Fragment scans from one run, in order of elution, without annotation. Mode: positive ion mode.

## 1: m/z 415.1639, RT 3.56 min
(171.033 89)|(189.043 66)|(209.047 105)|(209.082 61)|(227.059 609)|(228.064 56)|(245.069 1000)|(246.074 64)|(263.081 793)|(264.085 104)|(265.075 42)|(267.124 56)|(281.090 44)|(343.083 44)|(415.166 56)

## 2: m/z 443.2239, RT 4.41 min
(123.043 93)|(123.080 82)|(128.109 98)|(157.132 54)|(175.025 88)|(181.081 55)|(183.063 59)|(185.165 97)|(202.195 82)|(237.110 86)|(280.232 77)|(284.220 50)|(298.238 1000)|(299.241 173)|(369.322 56)|(424.353 54)|(425.339 491)|(426.335 105)

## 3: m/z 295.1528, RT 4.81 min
(139.007 51)|(210.081 49)|(259.067 127)|(264.049 160)|(279.073 1000)|(280.077 92)

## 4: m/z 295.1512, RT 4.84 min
(121.063 46)|(123.079 51)|(147.118 45)|(157.018 62)|(159.043 49)|(175.029 50)|(210.077 57)|(211.069 49)|(237.106 60)|(259.072 68)|(264.053 315)|(279.074 1000)|(280.074 142)

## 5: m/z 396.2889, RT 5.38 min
(95.085 57)|(97.101 45)|(98.977 54)|(108.020 59)|(109.006 294)|(109.100 119)|(111.079 58)|(126.032 1000)|(181.090 46)|(201.122 44)|(207.096 51)|(209.073 61)|(237.111 55)|(253.250 46)

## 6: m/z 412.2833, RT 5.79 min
(98.982 45)|(103.054 43)|(105.069 70)|(107.085 118)|(111.081 51)|(119.085 1000)|(123.043 52)|(123.079 79)|(133.064 57)|(135.079 167)|(137.059 73)|(167.065 43)|(209.078 109)|(249.153 47)|(255.114 43)

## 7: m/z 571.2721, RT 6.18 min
(123.042 146)|(137.056 64)|(138.061 45)|(179.067 64)|(181.083 72)|(183.066 49)|(195.099 46)|(197.079 46)|(209.080 44)|(237.110 47)|(255.114 43)|(277.141 48)|(295.161 48)|(297.136 57)|(327.146 50)|(497.290 43)|(569.278 1000)|(571.280 80)

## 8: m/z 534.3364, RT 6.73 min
(87.043 44)|(121.102 46)|(123.041 99)|(123.079 51)|(139.069 42)|(153.091 51)|(175.033 51)|(181.085 46)|(183.063 47)|(195.096 48)|(237.108 72)|(255.120 114)|(277.137 78)|(289.094 43)|(293.135 52)|(531.293 45)|(531.332 46)|(534.337 1000)

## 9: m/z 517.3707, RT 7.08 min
(97.062 54)|(123.041 228)|(123.081 78)|(137.056 83)|(178.094 41)|(179.071 44)|(181.083 87)|(183.068 57)|(195.096 51)|(197.078 95)|(209.079 42)|(235.133 40)|(237.106 57)|(239.089 85)|(251.122 58)|(255.121 40)|(515.318 69)|(517.369 1000)

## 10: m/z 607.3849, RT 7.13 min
(101.062 54)|(123.040 120)|(137.058 105)|(139.010 55)|(179.072 62)|(179.105 55)|(197.078 88)|(209.079 69)|(209.114 67)|(255.124 63)|(269.139 72)|(277.104 54)|(285.135 66)|(293.139 54)|(309.130 73)|(321.238 76)|(605.417 356)|(607.383 1000)

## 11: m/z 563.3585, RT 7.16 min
(123.040 70)|(133.087 65)|(137.060 74)|(138.070 67)|(157.017 55)|(163.073 67)|(197.080 160)|(209.083 80)|(219.101 59)|(249.105 94)|(267.118 115)|(279.121 55)|(293.135 70)|(293.167 59)|(335.154 72)|(523.277 57)|(561.396 583)|(563.357 1000)

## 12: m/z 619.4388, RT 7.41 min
(267.938 60)|(289.946 60)|(290.926 47)|(329.962 53)|(331.955 95)|(351.961 73)|(353.961 48)|(393.970 186)|(413.972 154)|(415.975 134)|(455.987 138)|(457.986 54)|(475.994 245)|(477.989 426)|(540.006 1000)|(541.010 80)|(558.015 298)|(619.439 572)

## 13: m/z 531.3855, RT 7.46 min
(123.042 151)|(137.056 106)|(181.082 93)|(191.070 33)|(195.101 36)|(197.078 58)|(211.093 44)|(233.115 31)|(237.110 41)|(251.094 30)|(253.108 42)|(253.141 34)|(255.121 57)|(269.141 54)|(283.118 30)|(339.176 33)|(403.199 32)|(531.386 1000)

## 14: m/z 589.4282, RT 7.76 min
(83.086 32)|(123.041 149)|(179.104 37)|(181.088 53)|(193.085 38)|(195.099 52)|(197.077 55)|(211.093 50)|(223.094 31)|(225.075 33)|(237.109 36)|(251.124 48)|(253.105 38)|(255.120 33)|(267.116 61)|(271.116 36)|(327.137 32)|(589.429 1000)

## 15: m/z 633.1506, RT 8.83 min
(123.041 209)|(137.057 116)|(181.083 203)|(183.062 94)|(193.083 77)|(195.100 73)|(197.078 135)|(237.111 95)|(255.121 141)|(311.146 73)|(325.161 67)|(329.159 196)|(345.154 74)|(349.200 71)|(631.317 78)|(631.444 77)|(631.494 91)|(633.150 1000)

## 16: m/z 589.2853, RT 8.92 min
(123.042 702)|(137.057 234)|(139.073 143)|(181.084 206)|(183.062 174)|(195.098 229)|(197.078 248)|(209.075 154)|(211.094 136)|(235.130 145)|(237.107 221)|(255.120 286)|(269.135 156)|(311.145 155)|(329.156 171)|(529.420 205)|(587.464 230)|(587.551 1000)

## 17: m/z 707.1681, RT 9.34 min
(123.042 205)|(137.057 134)|(165.091 102)|(177.087 80)|(181.084 80)|(193.082 73)|(195.097 118)|(197.075 111)|(237.109 200)|(251.126 73)|(253.141 70)|(255.121 123)|(293.171 72)|(329.158 197)|(357.063 70)|(385.185 84)|(403.194 97)|(707.168 1000)

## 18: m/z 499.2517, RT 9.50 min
(121.061 284)|(123.041 968)|(137.056 281)|(179.068 268)|(179.104 297)|(181.083 1000)|(193.083 354)|(195.099 423)|(197.078 355)|(209.078 240)|(223.093 319)|(237.110 598)|(251.125 261)|(255.122 300)|(295.150 447)|(309.165 260)|(311.148 239)|(499.250 308)

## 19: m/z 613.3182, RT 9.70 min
(123.042 1000)|(137.057 427)|(181.082 747)|(183.064 233)|(195.100 435)|(197.079 444)|(209.080 246)|(221.114 235)|(237.111 553)|(239.125 234)|(251.126 393)|(253.108 299)|(255.121 304)|(295.152 459)|(311.146 414)|(313.165 257)|(329.156 533)|(611.303 355)

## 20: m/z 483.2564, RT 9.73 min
(123.042 1000)|(137.058 271)|(177.089 338)|(179.068 272)|(181.083 755)|(193.085 382)|(195.100 366)|(205.086 179)|(209.079 613)|(221.113 202)|(223.093 404)|(235.129 233)|(237.111 725)|(238.113 178)|(295.151 300)|(480.519 351)|(481.265 264)|(483.256 373)

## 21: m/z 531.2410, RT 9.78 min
(123.041 590)|(123.079 130)|(137.056 281)|(179.068 93)|(181.084 282)|(183.064 95)|(193.084 193)|(195.100 168)|(197.079 288)|(209.077 111)|(211.094 134)|(237.110 225)|(253.143 91)|(255.120 299)|(271.113 103)|(529.251 106)|(529.376 91)|(529.458 1000)

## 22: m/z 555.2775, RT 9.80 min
(123.042 1000)|(137.057 419)|(163.073 262)|(179.068 335)|(181.084 561)|(193.084 339)|(195.100 336)|(197.078 325)|(209.077 485)|(223.095 379)|(235.133 251)|(237.111 412)|(251.125 259)|(255.120 255)|(267.118 277)|(295.152 549)|(309.165 221)|(311.147 308)

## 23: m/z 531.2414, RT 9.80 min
(123.042 598)|(137.059 200)|(165.053 132)|(179.067 168)|(179.105 162)|(181.083 277)|(183.062 113)|(193.082 197)|(195.099 119)|(197.077 273)|(209.077 225)|(211.096 235)|(237.108 129)|(251.125 198)|(255.119 270)|(267.122 128)|(271.114 122)|(529.459 1000)

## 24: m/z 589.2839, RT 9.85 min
(123.042 1000)|(137.057 432)|(179.068 196)|(181.082 501)|(183.062 196)|(193.083 303)|(195.101 177)|(197.078 478)|(209.079 274)|(221.114 187)|(223.094 185)|(237.111 302)|(255.120 346)|(311.142 194)|(329.161 302)|(587.295 176)|(587.501 490)|(587.549 634)

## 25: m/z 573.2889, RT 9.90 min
(123.041 1000)|(137.057 314)|(138.064 250)|(165.053 229)|(177.088 235)|(181.083 678)|(195.099 568)|(197.078 636)|(211.092 238)|(237.110 450)|(255.120 515)|(269.135 264)|(295.147 353)|(311.145 270)|(313.162 298)|(329.158 443)|(571.459 218)|(573.290 227)

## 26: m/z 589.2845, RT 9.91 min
(123.041 1000)|(137.057 481)|(165.049 230)|(181.084 444)|(193.084 246)|(195.099 496)|(197.079 486)|(209.077 233)|(211.093 354)|(237.111 270)|(251.127 250)|(255.119 465)|(267.122 252)|(295.152 256)|(311.147 257)|(329.158 547)|(587.498 780)|(587.550 634)

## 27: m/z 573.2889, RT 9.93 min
(123.041 1000)|(137.058 297)|(179.067 264)|(179.104 203)|(181.084 406)|(183.061 237)|(193.083 283)|(195.099 490)|(197.079 476)|(237.109 532)|(251.125 307)|(253.107 283)|(253.142 237)|(255.120 540)|(267.122 221)|(295.150 301)|(311.145 310)|(329.159 414)

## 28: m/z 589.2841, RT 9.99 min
(123.041 1000)|(123.080 211)|(137.057 429)|(181.084 546)|(183.064 250)|(195.099 257)|(197.078 430)|(209.078 253)|(211.096 353)|(237.108 359)|(251.128 226)|(253.140 227)|(255.121 421)|(295.150 275)|(311.148 274)|(329.157 549)|(587.299 220)|(587.505 506)

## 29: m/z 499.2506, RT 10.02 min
(123.042 1000)|(137.057 520)|(179.068 272)|(179.103 241)|(181.083 664)|(183.064 354)|(193.084 278)|(195.100 577)|(197.078 503)|(223.094 342)|(235.130 290)|(237.110 569)|(251.123 286)|(255.121 340)|(295.151 449)|(309.169 271)|(497.263 244)|(499.243 228)

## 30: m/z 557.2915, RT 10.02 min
(123.041 1000)|(137.058 513)|(181.084 767)|(193.084 288)|(195.099 565)|(197.079 434)|(209.079 283)|(211.092 245)|(221.115 298)|(223.093 254)|(237.108 641)|(251.122 319)|(255.119 361)|(295.150 509)|(309.166 254)|(311.147 274)|(313.167 291)|(557.296 366)

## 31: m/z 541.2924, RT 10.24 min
(123.041 1000)|(137.058 367)|(177.088 303)|(179.066 358)|(181.083 589)|(193.083 405)|(195.100 562)|(197.077 398)|(209.079 460)|(223.095 583)|(237.110 694)|(251.125 368)|(255.122 257)|(277.141 266)|(295.155 375)|(311.146 295)|(351.178 259)|(539.278 529)

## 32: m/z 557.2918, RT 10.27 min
(123.041 1000)|(137.058 434)|(179.104 273)|(181.084 693)|(193.083 237)|(195.097 538)|(197.078 297)|(209.079 279)|(211.094 277)|(223.094 260)|(237.110 569)|(251.126 246)|(255.120 439)|(267.120 273)|(295.151 438)|(311.145 348)|(425.213 238)|(557.296 291)

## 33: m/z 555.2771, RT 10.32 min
(123.041 960)|(137.056 610)|(163.072 323)|(181.084 862)|(193.084 499)|(195.100 678)|(197.077 588)|(209.079 401)|(235.130 328)|(237.109 1000)|(251.125 525)|(253.103 329)|(255.120 382)|(267.121 404)|(295.151 551)|(309.166 283)|(311.147 379)|(553.289 302)

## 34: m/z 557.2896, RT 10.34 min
(123.042 1000)|(137.058 384)|(179.068 244)|(179.105 249)|(181.083 732)|(183.062 266)|(195.100 461)|(197.077 510)|(209.078 302)|(223.093 247)|(235.129 324)|(237.111 507)|(251.123 248)|(255.120 348)|(295.151 488)|(311.148 282)|(555.281 246)|(557.292 257)

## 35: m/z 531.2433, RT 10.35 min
(123.042 1000)|(137.059 662)|(179.067 266)|(179.103 287)|(181.084 444)|(193.083 275)|(195.099 292)|(197.077 663)|(209.079 417)|(211.093 570)|(237.111 259)|(255.122 583)|(267.119 332)|(325.162 370)|(329.157 337)|(529.270 322)|(529.393 234)|(529.459 281)

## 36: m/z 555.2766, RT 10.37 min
(123.042 1000)|(137.057 684)|(179.106 311)|(181.083 974)|(195.098 597)|(197.079 512)|(209.080 505)|(223.095 406)|(235.130 342)|(237.109 764)|(251.127 331)|(255.120 486)|(267.120 296)|(295.152 500)|(309.170 308)|(552.632 301)|(553.274 311)|(555.274 294)

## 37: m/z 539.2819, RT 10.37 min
(123.042 1000)|(137.057 228)|(181.085 426)|(193.082 223)|(195.100 550)|(197.078 374)|(209.077 226)|(223.095 365)|(235.130 351)|(237.110 657)|(251.126 268)|(293.135 289)|(295.152 445)|(309.167 228)|(351.177 278)|(537.263 258)|(537.325 267)|(539.284 252)

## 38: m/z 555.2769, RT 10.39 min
(123.042 1000)|(137.057 322)|(177.087 233)|(179.068 213)|(181.085 507)|(193.083 262)|(195.100 262)|(197.079 327)|(209.077 203)|(211.094 278)|(223.095 324)|(237.109 527)|(251.125 321)|(255.119 244)|(295.154 306)|(311.147 238)|(553.288 334)|(555.277 279)

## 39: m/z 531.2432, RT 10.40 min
(123.042 1000)|(137.058 551)|(179.066 226)|(181.083 556)|(193.083 343)|(195.099 285)|(197.079 660)|(209.079 264)|(211.095 290)|(223.093 187)|(237.109 441)|(251.121 192)|(253.102 203)|(255.120 457)|(267.121 273)|(271.114 203)|(329.156 188)|(529.457 205)

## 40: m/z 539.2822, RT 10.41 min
(123.042 1000)|(137.057 349)|(165.051 306)|(179.068 419)|(181.082 918)|(193.083 313)|(195.098 587)|(197.077 311)|(209.079 485)|(235.131 338)|(237.110 718)|(265.105 301)|(277.139 297)|(293.134 360)|(295.152 526)|(537.298 391)|(537.335 297)|(539.284 313)

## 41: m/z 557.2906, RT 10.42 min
(123.041 1000)|(137.057 555)|(165.051 369)|(177.088 263)|(179.067 418)|(181.083 972)|(193.082 258)|(195.098 557)|(197.080 375)|(209.078 459)|(211.093 296)|(235.129 252)|(237.111 683)|(253.103 318)|(269.136 281)|(295.152 471)|(309.163 286)|(311.147 280)

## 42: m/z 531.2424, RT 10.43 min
(123.041 1000)|(137.057 459)|(181.083 387)|(193.084 269)|(195.099 345)|(197.079 379)|(209.077 296)|(211.093 356)|(237.110 338)|(251.123 204)|(253.108 212)|(255.121 547)|(267.121 274)|(283.113 182)|(311.148 188)|(329.159 211)|(529.262 262)|(529.454 252)

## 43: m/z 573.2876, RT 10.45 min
(123.042 1000)|(137.058 432)|(181.083 597)|(183.063 199)|(193.081 223)|(195.099 541)|(197.077 467)|(209.079 423)|(211.094 262)|(223.094 238)|(237.110 470)|(251.127 238)|(255.119 534)|(269.137 209)|(295.150 256)|(313.161 262)|(329.156 480)|(571.506 602)

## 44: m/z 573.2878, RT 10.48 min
(123.042 1000)|(137.057 610)|(165.052 324)|(181.084 635)|(193.085 449)|(195.100 651)|(197.079 613)|(209.080 496)|(211.094 421)|(223.094 336)|(237.110 596)|(253.141 357)|(255.121 628)|(269.137 351)|(295.151 523)|(329.156 593)|(383.206 347)|(571.503 869)

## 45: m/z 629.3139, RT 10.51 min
(123.041 1000)|(137.058 651)|(181.083 651)|(183.064 314)|(195.098 468)|(197.079 765)|(209.078 346)|(211.094 449)|(237.108 555)|(253.139 287)|(255.121 507)|(311.148 369)|(313.164 368)|(323.147 355)|(325.159 302)|(329.157 835)|(341.158 337)|(343.175 276)

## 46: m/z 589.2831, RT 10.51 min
(123.042 1000)|(137.058 305)|(181.084 829)|(193.084 321)|(195.098 414)|(197.078 541)|(209.078 332)|(211.095 307)|(223.094 415)|(237.110 531)|(251.126 231)|(255.120 548)|(267.120 214)|(269.137 240)|(283.116 219)|(311.148 332)|(329.157 536)|(587.315 230)

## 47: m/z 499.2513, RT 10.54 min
(123.042 1000)|(137.057 335)|(177.088 247)|(179.102 300)|(181.083 570)|(183.062 310)|(195.099 533)|(197.078 425)|(209.077 254)|(223.094 386)|(235.132 270)|(237.110 597)|(251.124 288)|(255.121 335)|(267.121 244)|(295.151 449)|(497.274 284)|(499.249 274)

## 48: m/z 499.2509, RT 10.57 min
(123.042 1000)|(137.057 452)|(179.068 319)|(179.104 239)|(181.082 764)|(193.083 323)|(195.100 302)|(197.079 476)|(209.078 266)|(223.094 428)|(235.129 288)|(237.109 779)|(251.125 358)|(255.119 428)|(295.151 313)|(311.149 268)|(497.274 292)|(499.247 233)

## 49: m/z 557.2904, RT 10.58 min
(123.041 1000)|(137.057 363)|(177.090 282)|(179.105 237)|(181.084 673)|(195.098 508)|(197.078 583)|(209.078 386)|(223.094 327)|(235.130 329)|(237.109 633)|(251.125 335)|(255.119 409)|(277.142 242)|(283.115 251)|(295.153 397)|(311.148 243)|(557.295 298)

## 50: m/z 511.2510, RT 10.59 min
(123.042 1000)|(137.057 439)|(179.067 342)|(181.083 386)|(193.083 392)|(195.099 300)|(209.077 711)|(211.095 302)|(221.114 304)|(223.095 432)|(237.111 656)|(251.124 274)|(253.139 315)|(267.119 534)|(295.151 307)|(508.546 377)|(509.272 300)|(511.249 366)

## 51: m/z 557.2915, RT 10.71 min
(123.041 1000)|(137.056 542)|(181.084 856)|(193.084 263)|(195.101 379)|(197.078 757)|(209.078 445)|(223.093 279)|(235.130 367)|(237.109 814)|(251.126 543)|(255.120 425)|(267.121 240)|(295.149 376)|(311.145 353)|(329.157 242)|(369.187 246)|(557.292 310)

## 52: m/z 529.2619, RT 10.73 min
(121.062 327)|(123.041 1000)|(137.057 379)|(163.073 318)|(179.069 264)|(181.084 540)|(193.085 270)|(195.099 281)|(197.078 786)|(209.079 775)|(211.095 361)|(237.111 430)|(251.125 316)|(255.120 488)|(267.121 452)|(269.134 254)|(281.139 237)|(527.277 339)

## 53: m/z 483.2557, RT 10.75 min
(121.062 338)|(123.041 1000)|(137.056 292)|(177.089 272)|(179.067 461)|(181.083 621)|(183.062 251)|(193.084 410)|(195.099 560)|(197.078 281)|(209.079 409)|(235.127 300)|(237.109 963)|(251.124 336)|(295.151 363)|(353.191 259)|(481.270 456)|(483.256 469)

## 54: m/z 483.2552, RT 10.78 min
(123.042 1000)|(137.056 527)|(179.067 321)|(181.084 721)|(193.084 328)|(195.098 375)|(197.078 312)|(209.079 375)|(223.093 387)|(235.131 366)|(237.110 677)|(255.121 288)|(267.118 281)|(295.150 535)|(353.194 272)|(481.245 298)|(481.271 319)|(483.253 325)

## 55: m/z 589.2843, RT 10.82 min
(121.063 231)|(123.041 1000)|(137.057 562)|(181.083 701)|(183.063 208)|(193.084 244)|(195.101 377)|(197.079 672)|(209.078 315)|(211.094 286)|(237.110 448)|(251.125 323)|(255.121 467)|(267.125 198)|(311.149 302)|(325.164 287)|(329.156 458)|(587.472 262)

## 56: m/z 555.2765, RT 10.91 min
(123.041 1000)|(137.057 436)|(179.070 449)|(181.084 789)|(193.084 615)|(195.100 608)|(197.079 343)|(209.079 374)|(221.115 261)|(223.094 387)|(235.131 300)|(237.110 720)|(251.123 365)|(253.103 356)|(267.120 382)|(295.150 438)|(309.168 296)|(311.145 419)

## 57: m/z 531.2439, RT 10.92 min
(121.062 153)|(123.041 1000)|(137.058 342)|(138.063 144)|(165.053 164)|(179.067 160)|(181.083 382)|(183.062 208)|(193.084 185)|(197.080 402)|(209.078 221)|(211.094 164)|(237.110 214)|(251.124 144)|(255.119 460)|(267.120 149)|(529.271 170)|(529.408 139)

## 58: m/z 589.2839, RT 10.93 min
(123.042 1000)|(137.058 547)|(181.084 601)|(195.100 551)|(197.077 796)|(209.077 253)|(211.095 407)|(223.094 250)|(237.109 298)|(251.126 262)|(253.105 225)|(255.121 685)|(271.116 223)|(295.151 279)|(311.147 307)|(329.156 586)|(587.498 211)|(589.292 264)

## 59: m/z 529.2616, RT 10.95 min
(123.042 1000)|(137.057 543)|(165.052 194)|(179.067 303)|(181.084 629)|(193.081 347)|(195.097 354)|(197.079 369)|(209.079 506)|(211.093 314)|(221.115 194)|(223.093 278)|(237.110 338)|(251.124 263)|(255.118 290)|(267.120 393)|(339.181 188)|(529.266 209)

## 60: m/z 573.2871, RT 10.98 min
(123.041 1000)|(137.056 450)|(179.067 252)|(181.083 699)|(183.062 228)|(195.097 452)|(197.078 499)|(209.076 278)|(223.094 263)|(235.131 179)|(237.108 449)|(239.123 174)|(253.107 197)|(255.120 416)|(295.152 317)|(311.148 253)|(329.156 260)|(573.289 192)

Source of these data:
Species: Ceratotherium simum simum
Acquired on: maXis
Preparation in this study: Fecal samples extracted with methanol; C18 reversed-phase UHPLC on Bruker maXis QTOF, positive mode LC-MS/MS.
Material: feces
Method: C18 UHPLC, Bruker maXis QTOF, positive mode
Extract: methanol
Project: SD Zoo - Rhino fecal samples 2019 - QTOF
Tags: rhino, transition, fecal metabolome
MassIVE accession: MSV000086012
